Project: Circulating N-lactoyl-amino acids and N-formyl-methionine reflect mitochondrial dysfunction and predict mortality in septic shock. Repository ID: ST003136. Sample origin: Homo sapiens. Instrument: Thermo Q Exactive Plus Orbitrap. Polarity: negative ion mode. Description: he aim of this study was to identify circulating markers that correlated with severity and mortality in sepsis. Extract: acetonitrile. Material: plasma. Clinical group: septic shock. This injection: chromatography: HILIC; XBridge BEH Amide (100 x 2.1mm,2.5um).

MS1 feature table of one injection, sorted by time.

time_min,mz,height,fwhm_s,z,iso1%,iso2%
8.17,146.966,6.9e4,67,-,-,-
8.17,331.182,4.0e4,15,-,-,-
8.20,230.076,5.3e4,16,-,-,-
8.22,227.102,2.6e5,24,1,9,-
8.22,247.167,9.3e4,11,-,-,-
8.22,313.090,7.4e4,14,-,-,-
8.22,267.094,6.0e4,16,-,-,-
8.22,118.051,5.1e4,88,-,-,-
8.24,265.057,1.3e5,19,-,-,-
8.26,347.060,5.9e4,19,-,-,-
8.56,173.130,4.6e4,12,-,-,-
8.58,91.030,1.6e5,7,-,-,-
8.82,118.952,4.0e4,257,-,-,-
8.82,171.066,3.9e4,111,-,-,-
8.89,91.030,1.8e5,27,-,-,-
8.89,165.019,1.7e5,105,1,10,-
8.89,118.999,4.7e4,113,-,-,-
8.89,205.035,4.2e4,78,-,-,-
8.91,155.002,8.8e5,69,-,-,-
8.91,143.916,9.0e4,91,-,-,-
8.91,99.926,3.9e4,125,-,-,-
8.93,508.001,6.5e4,62,-,-,-
8.93,465.991,4.0e4,62,-,-,-
8.95,342.000,6.6e5,55,1,11,-
8.95,191.029,6.3e4,78,-,-,-
8.95,344.013,5.2e4,55,-,-,-
8.95,288.950,4.4e4,120,-,-,-
8.97,157.123,9.7e4,387,1,12,-
8.97,191.027,4.5e4,83,-,-,-
9.01,78.959,5.0e5,354,-,-,-
9.01,313.004,1.2e5,91,-,-,-
9.04,111.009,6.1e5,70,1,6,-
9.04,294.994,8.5e4,53,-,-,-
9.06,191.013,6.4e4,38,-,-,-
9.06,343.978,5.5e4,45,-,-,-
9.10,190.036,2.7e5,78,1,9,-
9.10,425.998,1.5e5,66,-,-,-
9.10,463.954,1.1e5,66,-,-,-
9.10,343.973,6.7e4,55,-,-,-
9.12,344.017,7.3e4,59,-,-,-
